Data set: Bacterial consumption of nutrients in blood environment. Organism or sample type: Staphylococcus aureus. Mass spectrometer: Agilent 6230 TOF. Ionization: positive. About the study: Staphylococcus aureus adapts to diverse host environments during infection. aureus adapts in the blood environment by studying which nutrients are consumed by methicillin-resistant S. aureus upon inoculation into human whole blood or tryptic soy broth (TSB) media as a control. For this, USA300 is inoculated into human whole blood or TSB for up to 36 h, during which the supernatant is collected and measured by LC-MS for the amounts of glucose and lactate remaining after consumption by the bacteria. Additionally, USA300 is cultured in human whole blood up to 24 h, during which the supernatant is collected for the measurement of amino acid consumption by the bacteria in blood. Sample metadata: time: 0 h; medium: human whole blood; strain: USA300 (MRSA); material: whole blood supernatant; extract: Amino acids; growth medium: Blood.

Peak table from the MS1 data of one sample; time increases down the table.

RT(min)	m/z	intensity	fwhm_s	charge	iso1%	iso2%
2.63	518.340	8.7e3	15	-	-	-
2.63	230.177	8.1e3	29	-	-	-
2.65	148.129	4.7e4	94	-	-	-
2.65	226.121	3.2e4	10	-	-	-
2.65	162.144	2.7e4	95	-	-	-
2.65	410.052	2.0e4	123	-	-	-
2.65	123.094	1.7e4	28	-	-	-
2.65	503.309	1.5e4	14	-	-	-
2.65	349.163	1.5e4	20	-	-	-
2.65	202.087	1.5e4	9	-	-	-
2.65	226.181	1.5e4	75	-	-	-
2.65	355.278	1.3e4	12	-	-	-
2.65	504.315	1.3e4	16	-	-	-
2.65	528.414	1.0e4	152	-	-	-
2.65	1085.471	1.0e4	191	-	-	-
2.65	997.420	9.3e3	191	-	-	-
2.66	200.104	3.1e4	10	-	-	-
2.66	216.197	2.4e4	96	-	-	-
2.66	230.118	2.1e4	12	-	-	-
2.66	229.121	1.8e4	12	-	-	-
2.66	138.039	1.6e4	9	-	-	-
2.66	244.194	9.6e3	13	-	-	-
2.66	179.159	8.8e3	52	-	-	-
2.68	131.108	2.6e4	101	-	-	-
2.68	467.123	8.6e3	98	-	-	-
2.68	227.121	7.7e3	6	-	-	-
2.70	120.047	1.4e4	5	-	-	-
2.70	412.048	1.2e4	110	-	-	-
2.71	300.267	1.7e4	15	-	-	-
2.71	284.105	1.7e4	22	-	-	-
2.71	356.324	1.4e4	7	-	-	-
2.71	746.041	1.1e4	11	-	-	-
2.73	216.101	4.8e4	37	-	-	-
2.73	523.051	3.0e4	13	-	-	-
2.73	466.336	2.2e4	17	1	29	-
2.73	273.022	1.3e4	17	-	-	-
2.73	245.120	1.1e4	15	-	-	-
2.75	398.037	2.5e4	13	-	-	-
2.75	876.114	2.4e4	8	1	27	39
2.75	1023.105	1.6e4	9	-	-	-
2.75	163.979	1.3e4	18	-	-	-
2.75	474.032	9.6e3	10	-	-	-
2.75	227.113	8.6e3	9	-	-	-
2.75	1018.148	8.1e3	6	-	-	-
2.76	751.096	4.5e4	8	1	21	31
2.76	148.005	3.2e4	32	-	-	-
2.76	292.068	1.7e4	10	-	-	-
2.76	1001.123	1.3e4	7	-	-	-
2.76	450.415	1.1e4	102	-	-	-
2.76	208.080	1.0e4	13	-	-	-
2.76	1143.161	7.9e3	6	-	-	-
2.76	1025.103	7.7e3	6	-	-	-
2.78	143.050	2.1e4	15	-	-	-
2.78	189.034	1.7e4	18	-	-	-
2.78	512.418	1.1e4	184	-	-	-
2.78	648.065	8.1e3	6	-	-	-
2.80	225.095	1.9e4	14	-	-	-
2.80	434.255	1.0e4	31	-	-	-
2.81	843.183	1.9e4	10	-	-	-
2.81	968.195	1.7e4	9	1	34	-
2.81	172.067	9.3e3	10	-	-	-
2.83	865.164	1.9e4	13	-	-	-
2.83	990.178	1.7e4	11	-	-	-
2.83	468.391	1.2e4	51	-	-	-
2.83	464.321	1.1e4	9	-	-	-
2.83	496.420	9.5e3	160	-	-	-
2.85	740.152	1.9e4	9	-	-	-
2.85	137.050	1.5e4	24	-	-	-
2.85	593.158	1.1e4	9	-	-	-
2.85	408.354	9.9e3	19	-	-	-
2.85	227.181	8.4e3	20	-	-	-
2.86	615.139	2.4e4	9	1	32	-
2.86	206.051	1.7e4	37	-	-	-
2.86	288.079	1.4e4	12	-	-	-
2.86	306.090	1.1e4	9	-	-	-
2.86	312.118	1.1e4	19	-	-	-
2.86	1082.263	1.0e4	6	-	-	-
2.86	400.130	9.9e3	15	-	-	-
2.88	344.236	1.6e4	108	-	-	-
2.88	957.257	1.6e4	6	-	-	-
2.88	248.074	1.0e4	6	-	-	-
2.88	395.219	9.2e3	12	-	-	-
2.88	472.198	8.6e3	32	-	-	-
2.90	788.366	2.1e4	194	-	-	-
2.90	261.041	2.1e4	9	-	-	-
2.90	381.086	2.0e4	11	-	-	-
2.90	298.120	1.5e4	11	-	-	-
2.90	624.344	1.5e4	171	-	-	-
2.90	388.261	1.2e4	156	-	-	-
2.90	712.393	1.1e4	190	1	52	-
2.90	578.390	1.1e4	169	-	-	-
2.90	707.230	1.0e4	8	-	-	-
2.90	832.237	1.0e4	5	-	-	-
2.90	441.216	8.8e3	12	-	-	-
2.90	246.220	8.5e3	6	-	-	-
2.91	767.157	3.2e4	195	-	-	-
2.91	438.302	2.7e4	10	1	28	-
2.91	366.119	2.3e4	8	-	-	-
2.91	360.163	1.7e4	6	-	-	-
2.91	468.125	1.6e4	12	-	-	-
2.91	198.056	1.6e4	35	-	-	-
2.91	512.112	1.3e4	6	-	-	-
2.91	771.152	1.0e4	149	-	-	-
2.91	173.128	9.6e3	10	-	-	-
2.93	349.169	1.6e4	11	-	-	-
2.93	215.071	1.6e4	34	-	-	-
2.93	145.047	1.1e4	11	-	-	-
2.93	340.346	1.0e4	102	-	-	-
2.93	506.237	9.2e3	16	-	-	-
2.93	575.418	9.1e3	57	-	-	-
2.93	213.128	8.9e3	4	-	-	-
2.93	460.303	7.9e3	28	-	-	-
2.95	526.292	3.3e4	8	1	31	-
2.95	424.362	2.0e4	48	-	-	-
2.95	485.265	1.8e4	151	-	-	-
2.95	391.211	1.7e4	20	-	-	-
2.95	458.379	1.4e4	77	-	-	-
2.95	135.106	1.4e4	12	-	-	-
2.95	744.342	1.3e4	193	-	-	-
2.95	229.126	1.2e4	8	-	-	-
2.95	428.372	9.5e3	116	-	-	-
2.96	114.091	2.8e4	102	-	-	-
2.96	879.283	1.4e4	202	-	-	-
2.96	159.112	1.0e4	101	-	-	-
2.96	528.310	9.8e3	12	-	-	-
2.98	230.118	2.0e4	10	-	-	-
2.98	827.210	1.6e4	105	1	36	-
2.98	515.415	1.0e4	21	-	-	-
2.98	413.299	9.9e3	12	-	-	-
2.98	753.381	8.4e3	10	-	-	-
2.98	293.178	7.8e3	16	-	-	-
2.98	330.215	7.7e3	6	-	-	-
3.00	482.406	2.9e4	184	1	32	-
3.00	269.104	2.8e4	114	-	-	-
3.00	391.288	1.7e4	90	-	-	-
3.00	881.359	1.3e4	43	-	-	-
3.00	229.128	1.1e4	12	-	-	-
3.00	423.223	9.2e3	15	-	-	-
3.00	488.355	8.2e3	11	-	-	-
3.01	504.313	2.4e4	11	1	34	-
3.01	524.278	1.5e4	8	-	-	-
3.01	277.097	1.3e4	15	-	-	-
3.01	441.106	1.3e4	11	-	-	-
3.01	518.345	1.1e4	44	-	-	-
3.01	400.137	9.1e3	32	-	-	-
3.01	193.155	8.7e3	9	-	-	-
3.03	207.114	3.6e4	10	-	-	-
3.03	181.103	2.5e4	15	-	-	-
3.03	297.290	1.3e4	118	-	-	-
3.03	490.225	1.1e4	69	-	-	-
3.03	226.122	8.6e3	9	-	-	-
3.05	259.220	2.4e4	5	-	-	-
3.05	280.265	1.4e4	106	-	-	-
3.05	244.193	1.1e4	55	-	-	-
3.05	165.108	1.1e4	8	-	-	-
3.05	165.144	9.4e3	51	-	-	-
3.05	488.364	9.3e3	54	-	-	-
3.06	384.351	3.1e4	122	-	-	-
3.06	501.199	2.0e4	16	-	-	-
3.06	228.200	2.0e4	117	-	-	-
3.06	563.231	1.8e4	18	1	37	-
3.06	501.375	1.0e4	136	-	-	-
3.06	238.092	8.7e3	9	-	-	-
3.06	660.314	8.3e3	100	-	-	-
3.06	296.143	8.0e3	15	-	-	-
3.08	218.157	1.6e4	72	-	-	-
3.08	104.071	1.4e4	100	-	-	-
3.08	881.329	1.3e4	6	-	-	-
3.08	542.233	8.2e3	40	-	-	-
3.10	540.325	1.3e4	148	-	-	-
3.10	295.202	1.0e4	13	-	-	-
3.10	515.419	9.7e3	15	-	-	-
3.10	173.122	8.5e3	9	-	-	-
3.11	823.222	3.4e4	198	-	-	-
3.11	538.391	1.8e4	6	-	-	-
3.11	284.297	1.6e4	101	-	-	-
3.11	288.080	9.0e3	13	-	-	-
3.13	243.115	2.4e4	7	-	-	-
3.13	279.167	2.1e4	102	-	-	-
3.13	305.162	2.0e4	11	-	-	-
3.13	589.463	1.4e4	151	-	-	-
3.13	539.341	1.0e4	52	-	-	-
3.13	517.371	8.8e3	14	-	-	-
3.13	382.272	8.5e3	14	-	-	-
3.15	265.099	2.0e4	12	-	-	-
3.15	281.073	9.2e3	7	-	-	-
3.16	500.280	3.2e4	13	-	-	-
3.16	355.149	1.5e4	8	-	-	-
3.16	115.087	1.2e4	83	-	-	-
3.16	542.227	9.1e3	54	-	-	-
3.16	231.173	9.1e3	15	-	-	-
3.18	377.180	1.0e4	13	-	-	-
3.18	136.119	7.9e3	70	-	-	-
3.18	882.348	7.7e3	13	-	-	-
3.20	295.198	1.0e4	12	-	-	-
3.21	476.298	2.1e4	8	-	-	-
3.21	379.127	8.6e3	8	-	-	-
3.23	395.359	1.2e4	187	-	-	-
3.23	144.119	9.9e3	25	-	-	-
3.23	425.356	9.6e3	14	-	-	-
3.25	408.344	1.0e4	48	-	-	-
3.25	393.213	1.0e4	42	-	-	-
3.25	432.283	1.0e4	15	-	-	-
3.25	499.087	9.7e3	10	-	-	-
3.25	452.393	7.9e3	23	-	-	-
3.26	824.225	1.6e4	197	-	-	-
3.26	768.159	1.4e4	193	-	-	-
3.28	430.246	1.4e4	104	-	-	-
3.28	157.135	9.8e3	103	-	-	-
3.28	241.095	7.7e3	13	-	-	-
3.30	128.106	9.9e3	123	-	-	-
3.30	437.244	9.7e3	10	-	-	-
3.30	178.059	9.1e3	37	-	-	-
3.31	769.155	2.8e4	193	-	-	-
3.31	539.354	1.1e4	12	-	-	-
3.31	174.147	9.5e3	16	-	-	-
3.33	168.121	8.6e3	30	-	-	-
3.35	256.268	1.6e4	102	-	-	-
3.35	711.095	1.5e4	148	1	38	-
3.35	540.215	1.4e4	90	-	-	-
3.35	295.186	9.7e3	15	-	-	-
3.35	408.340	9.5e3	12	-	-	-
3.35	223.095	8.0e3	9	-	-	-
3.36	380.260	4.9e4	13	-	-	-
3.36	259.221	2.5e4	6	-	-	-
3.36	518.350	1.0e4	34	-	-	-
3.36	341.258	8.0e3	10	-	-	-
3.36	193.154	7.9e3	6	-	-	-
3.38	365.119	2.7e4	20	-	-	-
3.38	237.092	1.1e4	32	-	-	-
3.40	473.346	1.5e4	158	-	-	-
3.40	355.136	1.3e4	7	-	-	-
3.40	472.343	9.3e3	102	-	-	-
3.41	149.117	1.0e4	28	-	-	-
3.43	485.070	1.9e4	21	-	-	-
3.43	380.340	1.9e4	183	-	-	-
3.45	342.325	1.0e4	15	-	-	-
3.48	355.145	1.5e4	11	-	-	-
3.48	336.321	1.4e4	183	-	-	-
3.48	794.324	9.3e3	164	-	-	-
3.48	304.158	8.9e3	10	-	-	-
3.50	374.253	2.2e4	13	-	-	-
3.50	246.122	1.7e4	8	-	-	-
3.50	379.206	1.5e4	5	-	-	-
3.50	449.194	1.1e4	12	-	-	-
3.50	515.419	8.5e3	23	-	-	-
3.51	283.056	3.6e4	12	-	-	-
3.51	308.109	2.6e4	11	-	-	-
3.51	265.098	2.3e4	11	-	-	-
3.51	243.114	2.3e4	11	-	-	-
3.51	325.125	1.2e4	13	-	-	-
3.51	425.352	9.8e3	9	-	-	-
3.51	377.185	7.8e3	16	-	-	-
3.53	881.336	1.6e4	25	-	-	-
3.53	176.076	1.2e4	47	-	-	-
3.53	1041.445	1.1e4	191	-	-	-
3.53	174.143	8.7e3	14	-	-	-
3.55	429.322	2.2e4	178	-	-	-
3.55	382.276	1.3e4	9	-	-	-
3.55	517.369	9.6e3	170	-	-	-
3.55	527.169	8.2e3	17	-	-	-
3.56	305.167	1.9e4	120	-	-	-
3.56	349.163	1.5e4	35	-	-	-
3.56	330.213	1.0e4	46	-	-	-
3.56	281.072	8.7e3	8	-	-	-
3.58	882.352	8.6e3	50	-	-	-
3.60	541.241	1.4e4	147	-	-	-
3.61	422.231	2.4e4	101	1	37	-
3.61	386.175	1.1e4	19	-	-	-
3.61	125.087	8.7e3	45	-	-	-
3.63	482.277	4.4e4	72	1	33	-
3.63	350.329	2.7e4	188	-	-	-
3.63	487.363	2.6e4	143	-	-	-
3.63	426.215	2.6e4	120	-	-	-
3.63	331.211	1.3e4	71	-	-	-
3.63	499.086	1.1e4	14	-	-	-
3.63	295.188	1.1e4	7	-	-	-
3.63	825.568	7.9e3	11	-	-	-
3.65	531.391	1.7e4	158	-	-	-
3.65	295.207	1.1e4	12	-	-	-
3.65	176.141	9.8e3	94	-	-	-
3.65	293.174	9.0e3	11	-	-	-
3.65	400.137	8.8e3	10	-	-	-
3.66	314.306	1.1e4	24	-	-	-
3.66	437.245	1.0e4	11	-	-	-
3.66	481.273	9.8e3	16	-	-	-
3.66	432.283	9.8e3	27	-	-	-
3.66	352.223	8.1e3	9	-	-	-
3.68	385.347	1.1e4	109	-	-	-
3.68	539.364	9.3e3	8	-	-	-
3.68	339.211	8.6e3	10	-	-	-
3.70	614.140	8.4e3	85	-	-	-
3.71	538.383	2.4e4	6	-	-	-
3.71	273.173	1.4e4	75	-	-	-
3.71	468.113	1.4e4	34	-	-	-
3.71	826.220	1.3e4	199	-	-	-
3.71	881.278	1.3e4	36	-	-	-
3.71	575.483	9.4e3	65	-	-	-
3.73	294.210	4.2e4	169	-	-	-
3.73	397.226	1.1e4	154	-	-	-
3.75	444.340	1.5e4	165	-	-	-
3.75	195.124	1.2e4	149	-	-	-
3.75	197.153	8.9e3	60	-	-	-
3.76	538.387	2.8e4	37	-	-	-
3.76	457.351	1.6e4	149	-	-	-
3.76	587.550	1.4e4	73	-	-	-
3.76	629.297	1.4e4	191	-	-	-
3.76	136.121	9.8e3	11	-	-	-
3.76	551.357	7.8e3	144	-	-	-
3.78	349.172	1.5e4	11	-	-	-
3.78	165.113	1.3e4	43	-	-	-
3.78	575.415	1.3e4	104	-	-	-
3.78	172.042	1.1e4	10	-	-	-
3.78	365.154	9.5e3	6	-	-	-
3.78	296.148	8.2e3	26	-	-	-
3.80	355.285	3.2e4	129	1	35	-
3.80	262.182	2.8e4	175	-	-	-
3.80	322.192	1.3e4	136	-	-	-
3.80	218.151	1.2e4	54	-	-	-
3.80	319.239	1.1e4	69	-	-	-
3.80	223.148	9.5e3	5	-	-	-
3.80	925.399	9.3e3	188	-	-	-
3.80	554.379	9.2e3	86	-	-	-
3.80	838.351	9.1e3	177	-	-	-
3.80	425.214	8.8e3	57	-	-	-
3.81	96.044	3.4e4	11	-	-	-
3.81	559.520	3.3e4	124	1	44	-
3.81	87.055	2.9e4	71	-	-	-
3.81	435.206	1.8e4	165	-	-	-
3.81	413.314	1.5e4	48	-	-	-
3.81	399.190	1.2e4	31	-	-	-
3.81	475.320	1.0e4	57	-	-	-
3.81	125.080	9.2e3	8	-	-	-
3.81	150.062	8.7e3	7	-	-	-
3.81	430.322	8.5e3	101	-	-	-
3.81	260.169	8.3e3	69	-	-	-
3.81	224.186	7.8e3	8	-	-	-
3.83	330.211	1.7e4	31	-	-	-
3.83	358.984	1.2e4	167	-	-	-
3.83	229.144	1.1e4	38	-	-	-
3.83	142.949	9.5e3	55	-	-	-
3.83	619.439	9.3e3	99	-	-	-
3.85	279.213	1.5e4	139	-	-	-
3.85	341.264	1.2e4	88	-	-	-
3.85	235.147	1.2e4	106	-	-	-
3.85	458.375	1.2e4	65	-	-	-
3.85	280.165	1.0e4	17	-	-	-
3.85	296.144	9.9e3	7	-	-	-
3.85	1129.496	8.3e3	174	-	-	-
3.85	149.114	8.0e3	7	-	-	-
3.86	422.309	1.0e4	34	-	-	-
3.88	125.074	9.8e3	16	-	-	-
3.90	283.056	4.6e4	12	-	-	-
3.90	318.191	4.6e4	12	-	-	-
3.90	297.063	1.9e4	86	-	-	-
3.90	374.254	1.7e4	15	-	-	-
3.90	511.174	1.5e4	5	-	-	-
3.90	229.148	1.1e4	67	-	-	-
3.90	304.155	1.1e4	7	-	-	-
3.90	365.171	8.8e3	19	-	-	-
3.91	308.108	3.6e4	13	-	-	-
3.91	385.300	2.0e4	81	-	-	-
3.91	325.125	1.9e4	12	-	-	-
3.91	85.080	1.8e4	167	-	-	-
3.91	837.347	1.6e4	195	-	-	-
3.91	449.195	1.4e4	17	-	-	-
3.91	165.110	1.2e4	12	-	-	-
3.91	881.279	1.2e4	12	-	-	-
3.91	407.328	7.8e3	7	-	-	-
3.93	471.109	4.0e4	193	1	29	-
3.93	217.107	3.3e4	134	-	-	-
3.93	172.189	2.5e4	153	-	-	-
3.93	168.122	1.7e4	59	-	-	-
3.93	99.091	1.5e4	100	-	-	-
3.93	539.374	1.0e4	18	-	-	-
3.93	210.116	7.8e3	6	-	-	-
3.95	69.045	2.4e4	96	-	-	-
3.95	663.457	1.9e4	178	-	-	-
3.95	614.488	1.5e4	224	-	-	-
3.95	468.391	1.2e4	121	-	-	-
3.95	490.226	1.2e4	31	-	-	-
3.95	556.441	8.8e3	186	-	-	-
3.95	452.378	7.7e3	17	-	-	-
3.96	111.065	2.3e4	124	-	-	-
3.96	379.201	1.6e4	99	-	-	-
3.96	215.130	1.5e4	93	-	-	-
3.96	620.408	1.5e4	12	-	-	-
3.96	881.362	1.4e4	12	-	-	-
3.96	453.215	1.4e4	188	-	-	-
3.96	749.298	1.4e4	191	-	-	-
3.96	647.120	1.1e4	12	-	-	-
3.96	470.374	8.4e3	102	-	-	-
3.98	473.107	2.7e4	201	-	-	-
3.98	90.090	1.7e4	137	-	-	-
3.98	314.227	8.0e3	19	-	-	-
4.00	415.046	4.1e4	188	-	-	-
4.00	522.207	2.9e4	13	1	31	-
4.00	186.060	1.8e4	111	-	-	-
4.00	825.570	1.4e4	13	1	62	-
4.00	543.137	9.6e3	9	-	-	-
